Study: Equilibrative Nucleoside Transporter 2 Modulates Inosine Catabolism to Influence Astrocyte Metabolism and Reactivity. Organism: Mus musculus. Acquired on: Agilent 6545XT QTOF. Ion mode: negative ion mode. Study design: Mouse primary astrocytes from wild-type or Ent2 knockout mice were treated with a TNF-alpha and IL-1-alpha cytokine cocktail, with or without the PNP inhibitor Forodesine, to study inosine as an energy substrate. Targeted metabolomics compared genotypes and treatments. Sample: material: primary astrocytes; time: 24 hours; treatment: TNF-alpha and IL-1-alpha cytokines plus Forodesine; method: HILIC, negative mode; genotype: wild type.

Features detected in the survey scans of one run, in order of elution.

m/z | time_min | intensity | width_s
208.0 | 8.78 | 3.2e2 | 4
120.0 | 8.80 | 3.0e2 | 2
483.7 | 8.84 | 3.2e2 | 5
233.0 | 8.85 | 3.1e2 | 3
120.0 | 8.88 | 3.2e2 | 5
234.9 | 8.88 | 2.2e2 | 4
233.0 | 8.97 | 2.8e2 | 5
195.9 | 9.02 | 3.2e2 | 4
295.0 | 9.05 | 2.7e2 | 2
80.9 | 9.06 | 3.3e2 | 6
179.0 | 9.06 | 3.0e2 | 19
80.9 | 9.22 | 2.9e2 | 5
478.1 | 9.23 | 3.0e2 | 8
295.0 | 9.25 | 3.0e2 | 18
233.0 | 9.32 | 2.6e2 | 4
416.1 | 9.42 | 2.6e2 | 3
179.0 | 9.44 | 3.2e2 | 4
295.0 | 9.45 | 3.3e2 | 5
260.1 | 9.48 | 2.5e2 | 6
233.0 | 9.53 | 3.1e2 | 8
335.9 | 9.68 | 2.2e2 | 7
337.9 | 9.74 | 3.0e2 | 6
233.0 | 9.76 | 2.9e2 | 6
195.9 | 9.83 | 3.0e2 | 7
347.1 | 9.91 | 2.5e2 | 9
469.1 | 9.95 | 3.4e2 | 8
360.9 | 9.99 | 3.3e2 | 8
233.0 | 9.99 | 2.8e2 | 8
260.1 | 10.01 | 3.4e2 | 7
416.1 | 10.02 | 2.7e2 | 19
337.9 | 10.11 | 3.1e2 | 7
85.0 | 10.15 | 3.4e2 | 9
516.6 | 10.27 | 3.3e2 | 18
335.9 | 10.32 | 2.8e2 | 5
337.9 | 10.36 | 2.5e2 | 3
179.0 | 10.37 | 3.2e2 | 8
416.1 | 10.42 | 2.7e2 | 5
179.0 | 10.52 | 3.0e2 | 7
83.0 | 10.54 | 3.0e2 | 4
617.1 | 10.61 | 2.9e2 | 3
517.1 | 10.63 | 2.4e2 | 5
335.9 | 10.65 | 2.7e2 | 8
255.2 | 10.67 | 3.3e2 | 20
360.9 | 10.69 | 3.1e2 | 4
337.9 | 10.72 | 2.8e2 | 4
260.1 | 10.73 | 2.9e2 | 2
179.0 | 10.74 | 2.9e2 | 12
85.0 | 10.76 | 2.7e2 | 4
517.1 | 10.79 | 3.2e2 | 3
434.1 | 10.83 | 2.6e2 | 5
83.0 | 10.85 | 2.6e2 | 3
404.1 | 10.86 | 2.9e2 | 4
360.9 | 10.87 | 2.4e2 | 4
260.1 | 10.88 | 3.0e2 | 3
468.7 | 10.89 | 3.3e2 | 5
335.9 | 10.89 | 2.8e2 | 4
80.9 | 10.90 | 2.6e2 | 4
477.4 | 10.91 | 3.3e2 | 12
337.9 | 10.92 | 2.3e2 | 5
97.0 | 10.93 | 2.8e2 | 5
335.9 | 11.05 | 3.1e2 | 7
617.1 | 11.06 | 2.9e2 | 2
83.0 | 11.13 | 3.2e2 | 7
233.0 | 11.14 | 3.1e2 | 12
337.9 | 11.14 | 2.8e2 | 3
404.1 | 11.16 | 2.9e2 | 2
335.9 | 11.16 | 2.8e2 | 2
179.0 | 11.18 | 2.9e2 | 3
85.0 | 11.21 | 2.6e2 | 2
467.1 | 11.22 | 3.1e2 | 5
434.1 | 11.22 | 3.0e2 | 6
426.6 | 11.24 | 2.7e2 | 4
247.1 | 11.36 | 2.8e2 | 4
544.4 | 11.37 | 3.0e2 | 6
281.5 | 11.41 | 3.3e2 | 12
391.1 | 11.41 | 3.0e2 | 6
247.1 | 11.45 | 3.2e2 | 3
373.1 | 11.46 | 3.1e2 | 24
623.1 | 11.46 | 2.8e2 | 7
617.4 | 11.49 | 2.7e2 | 8
156.9 | 11.50 | 2.9e2 | 7
419.1 | 11.51 | 2.2e2 | 3
526.1 | 11.51 | 2.6e2 | 4
462.4 | 11.54 | 3.3e2 | 3
281.1 | 11.55 | 3.3e2 | 26
80.9 | 11.55 | 2.6e2 | 18
404.1 | 11.56 | 3.3e2 | 27
425.6 | 11.57 | 2.9e2 | 6
256.1 | 11.59 | 3.0e2 | 6
329.1 | 11.59 | 2.6e2 | 3
483.1 | 11.61 | 3.1e2 | 9
525.1 | 11.64 | 3.0e2 | 12
247.1 | 11.66 | 3.0e2 | 9
372.1 | 11.66 | 2.8e2 | 4
281.1 | 11.69 | 3.3e2 | 2
544.4 | 11.70 | 2.9e2 | 14
544.8 | 11.71 | 2.4e2 | 5
329.1 | 11.71 | 2.4e2 | 2
247.1 | 11.76 | 3.4e2 | 4
281.1 | 11.81 | 2.8e2 | 3
